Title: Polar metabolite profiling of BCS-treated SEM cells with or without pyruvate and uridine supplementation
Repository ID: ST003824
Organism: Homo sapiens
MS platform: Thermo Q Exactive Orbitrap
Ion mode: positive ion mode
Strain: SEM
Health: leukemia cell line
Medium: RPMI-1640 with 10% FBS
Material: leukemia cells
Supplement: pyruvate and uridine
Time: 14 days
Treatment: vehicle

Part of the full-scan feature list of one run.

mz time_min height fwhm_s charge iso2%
206.065 5.99 5.7e5 28 - -
210.060 5.99 5.3e5 22 - -
162.076 5.99 4.6e5 18 - -
410.071 5.99 3.9e5 22 - -
131.081 5.99 2.6e5 38 - -
134.117 5.99 2.6e5 25 - -
356.153 5.99 2.2e5 15 - -
760.574 5.99 1.7e5 37 - -
331.000 5.99 1.1e5 34 - -
414.030 5.99 1.1e5 16 - -
132.094 5.99 9.4e4 16 - -
395.997 5.99 9.0e4 19 - -
424.087 5.99 8.9e4 13 - -
118.121 5.99 8.8e4 32 - -
193.133 5.99 8.4e4 34 - -
214.180 5.99 8.3e4 74 - -
128.034 5.99 7.8e4 21 - -
81.044 5.99 7.2e4 53 - -
482.403 5.99 7.1e4 29 - -
85.028 5.99 6.9e4 22 - -
151.008 5.99 6.9e4 26 - -
103.955 5.99 6.2e4 83 - -
272.185 5.99 6.2e4 58 - -
837.905 5.99 6.2e4 24 - -
153.065 5.99 5.5e4 58 - -
124.021 5.99 5.5e4 29 - -
332.146 5.99 5.3e4 10 - -
208.169 5.99 5.2e4 55 - -
442.097 5.99 4.8e4 10 - -
176.139 6.02 3.5e5 18 - -
415.026 6.02 2.7e5 18 - -
215.066 6.02 1.5e5 25 - -
194.084 6.02 1.5e5 47 - -
113.071 6.02 9.9e4 25 - -
79.021 6.02 8.5e4 52 - -
409.074 6.02 8.4e4 24 - -
168.122 6.02 8.3e4 125 - -
328.108 6.02 5.2e4 18 - -
703.567 6.02 4.3e4 22 - -
214.070 6.04 2.1e5 56 - -
180.145 6.04 1.2e5 15 - -
139.075 6.04 1.1e5 29 - -
168.089 6.04 9.7e4 18 - -
304.148 6.04 8.6e4 10 - -
285.093 6.04 8.0e4 58 - -
431.000 6.04 7.9e4 19 - -
392.061 6.04 7.6e4 25 - -
115.075 6.04 7.2e4 43 - -
311.166 6.04 7.1e4 10 - -
132.062 6.04 6.3e4 16 - -
537.165 6.04 6.0e4 63 - -
445.175 6.04 4.7e4 13 - -
180.101 6.04 4.6e4 12 - -
296.096 6.04 4.5e4 10 - -
166.097 6.04 4.2e4 12 - -
151.096 6.07 2.9e5 733 - -
74.086 6.07 1.5e5 16 - -
268.172 6.07 1.4e5 18 - -
338.154 6.07 1.1e5 22 - -
137.112 6.07 1.1e5 15 - -
191.127 6.07 7.9e4 150 - -
80.049 6.07 7.8e4 38 - -
249.184 6.07 7.6e4 18 - -
152.070 6.07 7.4e4 93 - -
200.128 6.07 7.1e4 53 - -
512.127 6.07 6.6e4 10 - -
91.113 6.07 6.2e4 9 - -
116.070 6.07 6.1e4 22 - -
122.069 6.07 6.0e4 32 - -
180.086 6.07 5.0e4 9 - -
91.107 6.09 3.1e5 16 - -
323.143 6.09 2.6e5 18 - -
363.170 6.09 2.2e5 18 - -
138.122 6.09 2.1e5 16 - -
261.155 6.09 1.9e5 18 - -
433.036 6.09 1.7e5 22 - -
199.180 6.09 1.7e5 289 - -
136.112 6.09 1.3e5 41 - -
201.050 6.09 1.0e5 24 - -
319.080 6.09 9.7e4 24 - -
173.128 6.09 9.4e4 25 - -
358.366 6.09 7.3e4 46 - -
344.225 6.09 6.4e4 42 - -
531.406 6.09 5.7e4 21 - -
105.074 6.09 5.5e4 16 - -
152.128 6.09 5.5e4 29 - -
276.194 6.09 5.0e4 82 - -
296.130 6.12 2.9e5 153 1 -
320.076 6.12 2.8e5 28 - -
280.135 6.12 2.6e5 88 - -
330.160 6.12 2.0e5 16 - -
172.116 6.12 1.7e5 76 - -
836.904 6.12 1.6e5 43 - -
512.103 6.12 1.4e5 18 - -
185.128 6.12 1.1e5 90 - -
493.074 6.12 1.1e5 21 - -
377.248 6.12 1.1e5 21 - -
505.111 6.12 9.7e4 13 - -
517.419 6.12 9.0e4 15 - -
389.030 6.12 8.3e4 16 - -
310.109 6.12 8.2e4 58 - -
486.107 6.12 8.0e4 19 - -
209.153 6.12 7.8e4 50 - -
353.164 6.12 7.2e4 21 - -
221.091 6.12 7.0e4 59 - -
300.063 6.12 6.7e4 40 - -
73.065 6.12 6.4e4 135 - -
400.252 6.12 6.1e4 49 - -
123.040 6.12 5.7e4 43 - -
343.293 6.12 5.6e4 62 - -
339.137 6.12 5.5e4 13 - -
524.140 6.12 5.0e4 10 - -
139.113 6.14 3.6e5 18 - -
90.055 6.14 3.4e5 30 - -
196.060 6.14 2.3e5 19 - -
139.124 6.14 1.9e5 29 - -
370.231 6.14 1.7e5 18 - -
90.066 6.14 1.5e5 16 - -
139.126 6.14 1.2e5 13 - -
341.153 6.14 1.1e5 13 - -
155.053 6.14 9.8e4 7 - -
237.169 6.14 8.3e4 148 - -
92.107 6.14 8.1e4 10 - -
302.066 6.14 7.1e4 25 - -
352.102 6.14 6.4e4 22 - -
524.436 6.14 6.3e4 13 - -
225.086 6.14 6.2e4 15 - -
248.169 6.14 6.0e4 52 - -
240.049 6.14 5.8e4 18 - -
403.303 6.14 5.7e4 52 - -
121.062 6.14 4.4e4 19 - -
157.169 6.17 1.6e5 34 - -
338.087 6.17 1.6e5 24 - -
144.138 6.17 1.5e5 77 - -
175.089 6.17 7.3e4 169 - -
167.033 6.17 5.0e4 52 - -
158.081 6.17 4.6e4 21 - -
91.054 6.17 4.6e4 51 - -
384.075 6.19 4.3e5 10 - -
383.091 6.19 3.1e5 15 - -
366.064 6.19 3.0e5 6 - -
428.081 6.19 3.0e5 7 - -
294.081 6.19 2.2e5 27 - -
516.036 6.19 2.0e5 22 - -
276.070 6.19 1.2e5 21 - -
485.123 6.19 1.1e5 13 - -
293.097 6.19 1.1e5 6 - -
312.091 6.19 8.0e4 15 - -
131.045 6.19 7.9e4 22 - -
143.045 6.19 6.6e4 12 - -
432.053 6.19 6.3e4 52 - -
297.241 6.19 5.7e4 21 - -
196.126 6.19 5.5e4 153 - -
230.174 6.19 5.1e4 40 - -
185.164 6.21 1.1e5 38 - -
337.103 6.21 9.2e4 34 - -
102.051 6.21 7.8e4 30 - -
218.110 6.21 6.3e4 117 - -
121.086 6.21 5.4e4 43 - -
530.114 6.21 5.2e4 12 - -
177.054 6.21 4.7e4 6 - -
112.075 6.21 4.5e4 13 - -
95.060 6.21 4.2e4 16 - -
267.195 6.21 4.1e4 21 - -
138.076 6.24 4.0e5 34 - -
72.044 6.24 2.0e5 40 - -
156.065 6.24 9.8e4 37 - -
198.185 6.24 6.7e4 65 - -
319.092 6.24 6.0e4 37 - -
279.092 6.24 4.6e4 57 - -
164.091 6.26 4.5e4 19 - -
519.001 6.26 4.4e4 24 - -
241.059 6.26 4.1e4 10 - -
327.102 6.26 4.0e4 12 - -
216.086 6.29 1.9e5 19 - -
154.072 6.29 8.1e4 31 - -
145.072 6.29 7.1e4 7 - -
237.195 6.29 6.4e4 42 - -
150.051 6.29 5.7e4 7 - -
120.070 6.29 5.4e4 21 - -
121.068 6.31 3.7e5 41 - -
143.081 6.34 3.0e5 30 - -
156.066 6.34 2.5e5 22 - -
160.017 6.34 2.1e5 21 - -
151.057 6.34 7.0e4 12 - -
758.210 6.34 6.1e4 25 - -
400.241 6.34 5.6e4 67 - -
245.193 6.34 5.6e4 40 - -
761.577 6.34 5.2e4 21 - -
185.117 6.34 4.5e4 10 - -
681.474 6.34 4.1e4 33 - -
132.080 6.36 1.3e5 18 - -
342.058 6.36 7.9e4 21 - -
186.148 6.36 5.1e4 48 - -
270.102 6.36 4.7e4 24 - -
156.082 6.36 4.6e4 12 - -
358.195 6.36 4.6e4 19 - -
304.247 6.36 4.1e4 56 - -
157.071 6.39 2.6e5 21 - -
146.060 6.39 2.5e5 18 - -
